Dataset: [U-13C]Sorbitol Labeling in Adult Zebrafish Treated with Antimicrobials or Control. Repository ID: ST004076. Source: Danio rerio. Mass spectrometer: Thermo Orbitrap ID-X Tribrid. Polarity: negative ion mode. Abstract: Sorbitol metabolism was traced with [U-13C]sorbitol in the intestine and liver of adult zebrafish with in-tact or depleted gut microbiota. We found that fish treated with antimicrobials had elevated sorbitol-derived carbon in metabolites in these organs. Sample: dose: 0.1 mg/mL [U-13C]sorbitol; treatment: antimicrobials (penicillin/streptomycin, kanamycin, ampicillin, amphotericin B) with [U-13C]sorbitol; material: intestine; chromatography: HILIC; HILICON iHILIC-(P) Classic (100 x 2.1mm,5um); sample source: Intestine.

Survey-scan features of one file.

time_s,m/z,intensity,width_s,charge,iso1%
599,122.985,1.7e4,9,-,-
599,218.037,4.8e3,12,-,-
599,608.213,3.9e3,5,-,-
599,228.066,3.8e3,9,-,-
600,180.030,7.1e3,32,-,-
600,228.064,6.6e3,10,-,-
600,330.117,4.1e3,4,1,19
600,103.041,5.5e3,6,-,-
600,243.078,4.8e3,6,-,-
600,173.424,3.8e3,13,-,-
601,242.088,4.1e4,8,-,-
601,168.047,3.3e4,6,-,-
601,242.089,3.1e4,2,-,-
601,168.046,2.6e4,8,-,-
601,242.091,1.5e4,5,-,-
601,168.049,1.1e4,9,-,-
601,242.086,3.6e4,6,1,9
602,329.113,6.6e4,7,1,6
603,662.103,6.7e3,11,1,33
603,228.051,5.7e3,8,-,-
603,321.087,4.2e3,15,-,-
603,228.049,7.9e3,12,-,-
603,351.094,3.5e3,10,-,-
604,146.050,4.2e4,6,-,-
604,146.052,1.1e4,6,-,-
604,147.043,6.5e3,9,-,-
604,147.031,4.4e3,3,-,-
604,78.959,1.2e5,6,-,-
604,156.992,3.4e3,4,-,-
605,89.025,8.5e4,2,-,-
605,116.072,4.8e3,5,-,-
606,168.028,8.1e3,11,-,-
607,189.077,3.2e3,14,-,-
607,123.902,1.2e5,32,-,-
607,125.900,4.6e4,8,-,-
607,87.009,1.2e4,4,-,-
608,450.139,6.2e3,9,-,-
608,101.025,5.6e3,4,-,-
608,270.082,5.2e3,10,-,-
609,330.068,3.3e3,8,-,-
610,125.900,5.3e4,2,-,-
610,181.038,5.8e3,8,-,-
610,177.040,5.1e3,13,-,-
610,87.009,1.7e4,11,-,-
612,161.045,8.4e3,14,-,-
612,269.076,3.7e3,11,-,-
613,98.025,1.8e4,10,-,-
613,349.075,6.5e3,10,-,-
613,115.040,3.3e3,13,-,-
613,89.025,1.1e5,2,1,1
613,201.025,6.5e3,58,-,-
613,317.054,4.0e3,8,-,-
614,249.061,4.7e3,9,-,-
615,114.936,3.1e4,13,-,-
615,101.024,1.2e4,35,-,-
615,76.970,3.2e3,10,-,-
616,120.038,1.9e4,11,1,7
616,121.031,4.5e3,5,1,17
617,134.865,3.7e3,38,-,-
618,125.900,4.9e4,2,-,-
618,124.040,3.6e3,22,-,-
618,134.894,3.4e3,27,-,-
618,88.040,5.7e4,10,1,2
618,115.004,6.4e3,7,-,-
619,141.020,2.3e4,27,1,3
619,112.987,8.7e3,15,-,-
619,160.061,4.2e3,8,-,-
619,217.007,6.0e3,7,-,-
619,214.033,4.7e3,8,-,-
619,154.012,3.6e3,8,-,-
619,287.050,3.2e3,5,-,-
620,236.015,3.8e3,8,-,-
620,213.016,3.7e3,9,-,-
621,88.004,4.5e3,47,-,-
621,68.996,4.1e4,40,-,-
622,120.038,2.2e4,8,-,-
622,270.101,5.6e3,56,-,-
622,174.992,4.1e3,44,-,-
623,116.035,3.2e3,17,-,-
624,116.935,7.3e3,6,-,-
624,121.031,5.0e3,8,-,-
624,115.040,4.6e3,59,-,-
625,125.900,4.6e4,9,-,-
625,243.009,7.0e3,58,-,-
625,273.038,2.6e4,7,1,7
625,112.052,1.5e4,47,-,-
625,116.072,1.5e4,36,-,-
625,141.012,4.1e3,4,-,-
625,78.959,4.1e3,2,-,-
625,144.030,4.0e3,9,-,-
625,563.183,3.7e3,12,-,-
625,256.236,3.7e3,29,-,-
626,156.991,2.3e4,23,-,-
626,162.041,9.4e3,8,-,-
626,141.013,6.0e3,4,-,-
626,223.021,3.4e3,8,-,-
626,82.041,3.3e3,27,-,-
627,130.087,3.0e4,57,-,-
627,151.043,4.3e3,15,-,-
627,250.039,4.2e3,9,-,-
